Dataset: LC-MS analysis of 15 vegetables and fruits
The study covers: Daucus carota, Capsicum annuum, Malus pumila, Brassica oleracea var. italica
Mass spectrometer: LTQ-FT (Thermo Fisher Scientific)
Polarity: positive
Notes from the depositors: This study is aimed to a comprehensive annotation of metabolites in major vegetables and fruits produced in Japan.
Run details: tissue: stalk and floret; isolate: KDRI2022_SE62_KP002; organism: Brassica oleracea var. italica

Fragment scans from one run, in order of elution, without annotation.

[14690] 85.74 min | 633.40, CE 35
peaks:
  227.20: 14
  229.15: 14
  283.14: 12
  299.03: 23
  351.11: 13
  353.28: 10
  369.32: 31
  387.38: 26
  425.10: 9
  443.49: 28
  461.25: 19
  492.35: 9
  521.34: 10
  559.37: 12
  587.18: 11
  597.27: 31
  615.45: 100
  623.84: 11

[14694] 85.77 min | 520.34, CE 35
peaks:
  183.93: 44
  502.35: 100

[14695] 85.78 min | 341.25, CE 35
peaks:
  106.98: 2
  120.87: 6
  135.03: 6
  149.00: 3
  157.06: 2
  173.04: 3
  186.96: 2
  231.17: 6
  245.07: 3
  247.25: 8
  299.15: 3
  305.31: 5
  323.19: 100

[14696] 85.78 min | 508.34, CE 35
peaks:
  183.97: 38
  388.52: 7
  490.37: 100

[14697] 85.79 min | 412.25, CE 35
peaks:
  151.84: 3
  243.23: 3
  261.09: 19
  302.23: 14
  304.34: 8
  308.27: 2
  313.06: 6
  330.24: 29
  331.22: 5
  348.25: 100
  394.04: 11

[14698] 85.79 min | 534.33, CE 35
peaks:
  184.08: 33
  349.41: 2
  375.39: 4
  393.27: 100
  473.33: 2
  516.28: 32

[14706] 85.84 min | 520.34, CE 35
peaks:
  184.04: 44
  502.31: 100

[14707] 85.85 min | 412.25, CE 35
peaks:
  151.98: 2
  243.27: 4
  261.17: 20
  285.04: 2
  302.22: 17
  304.31: 11
  312.65: 2
  313.38: 4
  328.28: 3
  330.17: 43
  331.26: 6
  348.26: 100
  394.33: 8

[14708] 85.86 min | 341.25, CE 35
peaks:
  108.89: 3
  120.88: 5
  135.05: 7
  148.96: 3
  173.08: 2
  231.10: 6
  245.07: 3
  247.14: 9
  299.18: 2
  305.15: 3
  323.22: 100

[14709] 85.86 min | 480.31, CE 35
peaks:
  308.37: 2
  320.32: 2
  339.26: 89
  419.16: 7
  462.16: 100

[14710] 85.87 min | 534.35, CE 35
peaks:
  184.00: 89
  349.43: 5
  375.36: 4
  393.33: 100
  416.78: 2
  473.30: 4
  489.62: 3
  491.16: 6
  516.43: 58
  525.91: 2

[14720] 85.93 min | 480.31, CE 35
peaks:
  339.36: 68
  419.19: 7
  462.16: 100

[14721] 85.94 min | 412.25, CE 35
peaks:
  151.93: 3
  243.18: 5
  261.21: 23
  302.28: 18
  304.22: 10
  313.34: 8
  330.19: 34
  331.15: 8
  348.18: 100
  394.27: 5

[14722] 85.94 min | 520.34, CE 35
peaks:
  184.07: 44
  502.38: 100

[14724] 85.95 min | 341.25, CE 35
peaks:
  106.92: 3
  108.85: 3
  120.96: 6
  135.04: 7
  149.07: 2
  157.05: 2
  172.93: 3
  231.13: 7
  245.11: 4
  247.22: 9
  299.29: 2
  305.24: 4
  323.22: 100

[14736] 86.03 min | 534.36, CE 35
peaks:
  184.02: 100
  375.25: 2
  393.36: 18
  442.39: 3
  473.25: 25
  516.35: 78
  516.95: 2
  524.60: 3

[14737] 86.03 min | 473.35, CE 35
peaks:
  193.09: 2
  261.19: 3
  307.05: 2
  325.23: 32
  331.23: 2
  342.97: 7
  381.32: 63
  399.38: 45
  417.19: 2
  431.89: 2
  454.76: 14
  455.43: 100
  456.53: 2

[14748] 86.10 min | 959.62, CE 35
peaks:
  308.41: 3
  339.32: 11
  419.15: 3
  462.09: 6
  480.18: 100
  503.35: 3
  653.37: 7
  659.77: 7
  667.35: 7
  699.67: 4
  709.51: 4
  796.56: 5
  797.40: 16
  885.92: 3
  889.95: 7
  898.33: 8
  901.01: 6
  941.18: 8

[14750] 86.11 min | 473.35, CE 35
peaks:
  175.00: 5
  307.02: 3
  325.09: 34
  343.03: 7
  355.63: 2
  381.29: 63
  399.36: 35
  415.32: 2
  417.27: 7
  418.38: 2
  455.35: 100

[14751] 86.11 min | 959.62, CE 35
peaks:
  339.43: 18
  340.44: 24
  351.41: 3
  420.20: 5
  462.16: 17
  480.15: 100
  481.19: 55
  533.20: 7
  547.98: 4
  653.85: 15
  710.77: 4
  760.74: 7
  785.39: 4
  897.37: 22
  898.65: 4
  901.66: 4
  916.56: 10
  942.86: 9

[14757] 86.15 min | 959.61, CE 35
peaks:
  339.38: 14
  349.11: 3
  462.18: 10
  480.20: 100
  530.45: 3
  566.28: 2
  653.42: 4
  667.58: 2
  772.67: 3
  861.37: 3
  897.06: 2
  904.78: 3
  941.05: 8

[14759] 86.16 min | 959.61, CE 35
peaks:
  308.06: 4
  339.33: 18
  340.30: 7
  419.72: 5
  462.20: 16
  463.16: 4
  480.15: 100
  481.24: 38
  632.84: 4
  667.38: 4
  716.47: 4
  754.27: 5
  764.20: 4
  797.39: 8
  844.71: 4
  905.53: 4
  941.94: 11
  942.61: 4

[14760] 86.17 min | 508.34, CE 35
peaks:
  183.98: 33
  257.15: 2
  388.48: 3
  480.30: 3
  481.35: 2
  490.34: 100

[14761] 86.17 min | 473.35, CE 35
peaks:
  279.19: 2
  307.28: 3
  312.24: 3
  325.28: 19
  333.11: 3
  335.18: 3
  337.27: 4
  342.86: 8
  381.21: 54
  399.46: 43
  415.24: 8
  417.23: 12
  437.23: 3
  455.35: 100

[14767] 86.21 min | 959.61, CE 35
peaks:
  339.36: 25
  462.29: 13
  480.24: 100
  491.18: 2
  653.30: 2
  790.62: 3
  797.50: 4
  817.47: 3
  916.22: 4
  942.61: 2

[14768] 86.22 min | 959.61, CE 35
peaks:
  309.88: 6
  339.30: 17
  346.82: 4
  462.18: 12
  463.21: 8
  480.13: 100
  481.15: 61
  497.57: 4
  610.56: 5
  653.50: 14
  683.77: 8
  704.30: 5
  709.39: 6
  724.56: 5
  897.33: 7
  899.38: 5
  932.21: 4
  941.13: 5

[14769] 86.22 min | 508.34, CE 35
peaks:
  183.95: 30
  388.53: 6
  480.14: 3
  481.17: 2
  490.37: 100

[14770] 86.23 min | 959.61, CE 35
peaks:
  341.55: 13
  462.13: 29
  480.29: 45
  481.16: 100
  482.30: 36
  531.23: 8
  609.52: 11
  678.12: 8
  685.51: 10
  711.42: 11
  738.44: 10
  803.25: 10
  808.32: 8
  831.28: 10
  853.51: 11
  887.70: 10
  911.55: 17
  943.44: 10

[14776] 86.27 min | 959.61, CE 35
peaks:
  339.71: 17
  367.10: 6
  462.82: 14
  475.15: 6
  480.26: 100
  481.26: 99
  482.05: 73
  565.30: 9
  649.51: 11
  653.62: 16
  655.36: 7
  681.66: 32
  687.54: 8
  731.41: 17
  829.60: 10
  875.77: 11
  901.67: 6
  943.45: 13

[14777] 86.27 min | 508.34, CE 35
peaks:
  184.00: 38
  388.55: 6
  480.33: 5
  481.11: 2
  489.77: 7
  490.38: 100

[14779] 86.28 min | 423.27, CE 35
peaks:
  157.01: 8
  243.20: 24
  259.12: 22
  261.21: 39
  277.02: 15
  279.29: 22
  315.50: 15
  345.49: 12
  351.29: 11
  357.32: 7
  363.39: 7
  369.50: 26
  376.25: 13
  377.25: 19
  380.40: 12
  387.22: 28
  405.21: 100
  406.04: 8

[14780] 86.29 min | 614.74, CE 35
peaks:
  229.15: 13
  237.17: 11
  354.28: 11
  368.90: 12
  409.47: 13
  435.81: 15
  442.40: 10
  476.18: 13
  488.38: 12
  494.31: 14
  516.38: 18
  519.73: 16
  539.83: 12
  570.89: 19
  578.34: 26
  579.11: 13
  596.51: 100
  597.41: 25

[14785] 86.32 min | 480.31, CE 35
peaks:
  308.44: 2
  339.31: 76
  419.10: 9
  462.18: 100

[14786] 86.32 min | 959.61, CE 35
peaks:
  311.11: 12
  339.19: 23
  351.42: 5
  463.21: 16
  464.27: 7
  480.19: 100
  481.20: 77
  482.34: 40
  492.46: 21
  539.68: 10
  566.96: 12
  626.45: 5
  678.19: 6
  689.01: 7
  735.62: 8
  743.88: 9
  825.68: 7
  943.46: 11

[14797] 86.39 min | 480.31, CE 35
peaks:
  265.21: 2
  339.28: 70
  419.18: 5
  462.19: 100

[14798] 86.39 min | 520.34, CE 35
peaks:
  184.03: 42
  502.37: 100

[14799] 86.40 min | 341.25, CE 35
peaks:
  108.95: 3
  120.91: 5
  135.08: 5
  142.97: 2
  149.13: 2
  156.92: 2
  173.01: 3
  187.04: 3
  245.11: 3
  247.17: 8
  299.23: 3
  305.14: 6
  323.23: 100

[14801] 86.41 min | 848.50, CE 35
peaks:
  275.10: 11
  489.51: 100
  498.86: 8
  507.47: 8
  539.13: 14
  568.80: 10
  611.08: 7
  633.39: 11
  676.35: 7
  703.44: 7
  707.64: 9
  727.58: 8
  773.22: 8
  780.43: 9
  792.25: 14
  803.71: 18
  829.97: 43
  830.70: 46

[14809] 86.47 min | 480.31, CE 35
peaks:
  308.40: 2
  339.31: 74
  419.15: 7
  462.17: 100

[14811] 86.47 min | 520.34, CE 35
peaks:
  184.01: 46
  502.34: 100

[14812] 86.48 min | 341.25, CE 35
peaks:
  109.03: 2
  121.02: 6
  135.04: 6
  149.05: 3
  157.03: 2
  172.94: 2
  186.98: 2
  247.25: 7
  299.25: 2
  305.29: 4
  323.21: 100

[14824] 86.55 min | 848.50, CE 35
peaks:
  308.21: 48
  407.48: 25
  488.89: 70
  489.54: 78
  551.37: 38
  579.84: 56
  633.20: 100
  676.27: 28
  686.43: 37
  700.40: 45
  749.51: 63
  750.46: 42
  789.70: 26
  812.70: 100
  817.16: 28
  829.23: 68
  830.42: 81
  831.28: 68

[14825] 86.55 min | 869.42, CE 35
peaks:
  383.36: 13
  439.79: 13
  455.38: 14
  531.09: 26
  575.61: 11
  591.20: 100
  677.63: 32
  697.28: 46
  706.26: 10
  707.65: 18
  742.31: 21
  787.67: 18
  790.60: 12
  795.38: 17
  797.10: 11
  832.17: 16
  833.43: 19
  851.49: 34

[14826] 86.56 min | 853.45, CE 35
peaks:
  346.99: 2
  413.25: 8
  519.46: 3
  575.29: 100
  576.36: 5
  681.32: 54
  682.49: 4
  689.49: 3
  690.26: 4
  691.35: 18

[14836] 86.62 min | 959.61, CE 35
peaks:
  275.15: 10
  339.51: 9
  385.84: 12
  405.01: 6
  480.09: 100
  480.70: 8
  597.71: 8
  625.06: 12
  653.49: 11
  797.12: 9
  801.50: 16
  829.26: 12
  832.47: 8
  895.39: 8
  897.87: 16
  912.81: 6
  941.21: 8
  941.89: 10

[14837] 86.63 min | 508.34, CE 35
peaks:
  184.03: 33
  388.43: 10
  389.63: 3
  490.34: 100

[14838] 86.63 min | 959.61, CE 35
peaks:
  300.63: 26
  455.44: 25
  480.28: 87
  481.14: 100
  552.39: 29
  623.64: 18
  636.14: 20
  797.58: 24
  800.72: 25
  855.85: 19
  866.40: 20
  893.98: 35
  897.44: 20
  900.62: 16
  924.56: 27
  941.55: 43
  942.28: 29
  943.33: 27

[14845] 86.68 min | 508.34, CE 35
peaks:
  184.02: 42
  388.47: 4
  389.46: 2
  490.36: 100
  491.23: 3

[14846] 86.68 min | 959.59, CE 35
peaks:
  339.23: 33
  462.00: 42
  477.40: 23
  480.26: 50
  699.12: 29
  703.68: 67
  713.33: 39
  753.43: 100
  837.90: 28
  839.67: 35
  866.56: 25
  869.46: 51
  899.75: 41
  905.51: 51
  909.32: 41
  915.10: 23
  940.78: 55
  941.79: 26

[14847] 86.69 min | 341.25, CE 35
peaks:
  135.03: 4
  145.02: 7
  151.05: 5
  163.03: 10
  164.84: 4
  203.11: 5
  207.13: 4
  209.03: 7
  221.12: 38
  247.26: 3
  251.15: 3
  263.15: 17
  269.17: 7
  286.31: 5
  287.24: 7
  307.25: 9
  324.24: 10
  325.22: 100

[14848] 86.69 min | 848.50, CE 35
peaks:
  379.44: 14
  397.48: 21
  425.25: 22
  489.40: 100
  534.45: 15
  565.52: 12
  622.41: 12
  630.12: 22
  709.33: 16
  750.39: 38
  756.32: 13
  772.21: 15
  783.96: 13
  805.51: 12
  816.35: 12
  820.82: 17
  829.65: 36
  830.58: 57

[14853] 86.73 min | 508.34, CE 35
peaks:
  184.07: 32
  388.52: 10
  490.33: 100
  491.21: 3

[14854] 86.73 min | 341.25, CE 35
peaks:
  135.02: 5
  144.95: 10
  151.13: 5
  160.87: 4
  163.03: 11
  164.99: 7
  197.06: 5
  203.06: 5
  207.15: 5
  209.08: 7
  221.17: 46
  263.16: 17
  269.21: 7
  286.21: 4
  287.20: 6
  307.23: 10
  324.46: 18
  325.22: 100

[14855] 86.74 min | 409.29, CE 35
peaks:
  165.06: 5
  289.33: 7
  317.27: 100
  319.31: 5
  335.36: 16
  353.18: 2
  390.68: 4
  391.29: 26

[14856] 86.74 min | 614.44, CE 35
peaks:
  186.23: 5
  288.20: 5
  456.21: 9
  460.39: 7
  479.97: 5
  498.28: 6
  515.93: 5
  540.63: 5
  546.70: 8
  547.36: 9
  549.97: 5
  560.32: 18
  568.14: 4
  578.29: 41
  579.16: 8
  585.03: 5
  596.20: 100
  597.23: 8

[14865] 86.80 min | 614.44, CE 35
peaks:
  283.29: 4
  295.39: 3
  340.95: 3
  415.32: 3
  416.40: 5
  454.27: 4
  456.11: 5
  460.25: 4
  476.49: 5
  487.46: 4
  517.53: 4
  547.16: 4
  560.38: 12
  565.08: 5
  578.37: 100
  579.50: 5
  596.34: 77
  597.25: 3

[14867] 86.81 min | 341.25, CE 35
peaks:
  122.99: 3
  135.02: 5
  144.93: 7
  151.01: 3
  161.04: 3
  163.08: 9
  165.01: 4
  173.07: 3
  197.00: 3
  203.15: 6
  207.10: 4
  209.02: 5
  221.07: 35
  263.19: 15
  269.01: 4
  287.19: 6
  307.15: 10
  325.10: 100

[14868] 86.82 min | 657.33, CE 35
peaks:
  203.23: 16
  204.01: 18
  219.34: 10
  220.15: 21
  275.21: 58
  291.16: 40
  421.29: 6
  437.19: 11
  438.29: 6
  467.56: 5
  493.45: 62
  495.31: 60
  511.36: 100
  559.35: 6
  625.15: 8
  638.44: 28
  639.29: 46
  640.61: 16

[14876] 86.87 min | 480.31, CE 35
peaks:
  339.29: 85
  419.16: 9
  462.16: 100

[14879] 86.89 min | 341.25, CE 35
peaks:
  109.02: 2
  120.87: 6
  135.02: 6
  142.90: 2
  157.00: 2
  173.05: 3
  187.02: 3
  245.18: 2
  247.24: 9
  259.22: 3
  299.14: 3
  305.29: 4
  323.20: 100
